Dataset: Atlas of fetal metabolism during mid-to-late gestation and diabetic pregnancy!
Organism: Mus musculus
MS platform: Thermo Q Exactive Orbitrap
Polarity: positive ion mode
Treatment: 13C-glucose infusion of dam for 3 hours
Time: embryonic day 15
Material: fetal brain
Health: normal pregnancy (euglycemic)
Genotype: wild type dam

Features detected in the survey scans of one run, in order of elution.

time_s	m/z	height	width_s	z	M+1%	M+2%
700	193.988	5.4e3	45	-	-	-
700	220.133	5.3e3	38	-	-	-
700	227.138	4.9e3	45	-	-	-
703	372.215	1.4e5	21	1	15	-
703	523.997	1.3e5	28	1	14	-
703	183.110	8.7e4	24	-	-	-
703	164.128	4.9e4	28	-	-	-
703	162.125	3.7e4	28	-	-	-
703	205.092	3.5e4	24	-	-	-
703	243.157	2.8e4	24	2	21	-
703	545.981	2.4e4	24	-	-	-
703	256.058	1.9e4	83	-	-	-
703	212.118	1.7e4	21	-	-	-
703	116.107	1.6e4	49	-	-	-
703	586.993	1.5e4	24	-	-	-
703	281.087	1.3e4	21	-	-	-
703	163.032	1.3e4	66	-	-	-
703	581.003	1.2e4	21	-	-	-
703	205.118	1.1e4	28	-	-	-
703	223.090	9.7e3	14	-	-	-
703	198.123	8.5e3	120	-	-	-
703	173.117	7.7e3	93	-	-	-
703	303.068	7.4e3	14	-	-	-
703	400.146	6.4e3	49	-	-	-
703	621.818	6.0e3	35	-	-	-
703	190.957	5.9e3	62	-	-	-
703	150.076	5.4e3	34	-	-	-
706	161.073	5.0e4	24	-	-	-
706	188.139	2.1e4	24	-	-	-
706	585.958	1.1e4	24	-	-	-
706	185.990	7.3e3	76	-	-	-
706	384.220	5.6e3	42	-	-	-
710	297.960	9.5e3	83	-	-	-
710	254.161	9.3e3	35	-	-	-
710	313.983	7.8e3	52	-	-	-
710	222.920	6.4e3	56	-	-	-
710	268.190	4.4e3	17	-	-	-
713	203.006	2.6e4	93	-	-	-
713	290.034	7.7e3	59	-	-	-
713	186.912	6.7e3	69	-	-	-
713	432.886	6.3e3	62	-	-	-
713	104.067	4.9e3	24	-	-	-
717	137.984	2.8e4	83	-	-	-
717	144.927	2.5e4	83	-	-	-
717	168.946	2.0e4	76	-	-	-
717	162.929	1.6e4	80	-	-	-
717	160.108	1.1e4	44	-	-	-
717	405.198	1.1e4	69	-	-	-
717	277.094	1.1e4	89	-	-	-
717	351.937	1.0e4	52	-	-	-
717	219.983	9.2e3	69	-	-	-
717	319.160	9.0e3	28	-	-	-
717	212.033	8.9e3	69	-	-	-
717	391.959	8.9e3	73	-	-	-
717	396.915	8.6e3	59	-	-	-
717	487.212	7.4e3	18	-	-	-
717	200.164	6.4e3	69	-	-	-
717	280.983	6.2e3	55	-	-	-
717	106.972	6.0e3	34	-	-	-
717	140.959	5.0e3	14	-	-	-
720	325.160	7.6e4	28	1	13	-
720	164.930	3.8e4	86	-	-	-
720	347.141	1.8e4	28	-	-	-
720	203.955	1.5e4	62	-	-	-
720	223.954	1.3e4	66	-	-	-
720	203.052	1.3e4	79	-	-	-
720	275.090	1.1e4	73	-	-	-
720	242.999	1.0e4	83	-	-	-
720	162.907	9.6e3	31	-	-	-
720	375.937	9.3e3	59	-	-	-
720	274.993	7.1e3	52	-	-	-
720	184.889	6.0e3	24	-	-	-
720	184.920	5.9e3	49	-	-	-
720	183.974	5.8e3	24	-	-	-
720	318.938	5.3e3	42	-	-	-
720	232.118	4.8e3	21	-	-	-
724	128.953	5.6e4	83	-	-	-
724	261.120	3.7e4	96	-	-	-
724	122.006	2.3e4	83	-	-	-
724	120.972	2.1e4	66	-	-	-
724	202.921	1.4e4	62	-	-	-
724	322.909	9.3e3	56	-	-	-
724	239.932	9.2e3	83	-	-	-
724	273.959	9.1e3	59	-	-	-
724	346.981	8.9e3	52	-	-	-
724	202.068	8.2e3	28	-	-	-
724	242.907	7.8e3	73	-	-	-
724	136.950	6.9e3	52	-	-	-
724	251.978	5.2e3	17	-	-	-
724	244.932	4.7e3	14	-	-	-
727	193.094	6.1e4	63	-	-	-
727	209.069	3.1e4	31	-	-	-
727	186.944	1.7e4	59	-	-	-
727	400.887	1.0e4	62	-	-	-
727	274.056	9.7e3	62	-	-	-
727	291.068	9.5e3	59	-	-	-
727	198.001	8.9e3	86	-	-	-
727	250.994	5.6e3	49	-	-	-
727	261.191	5.4e3	14	-	-	-
731	130.086	1.7e5	10	-	-	-
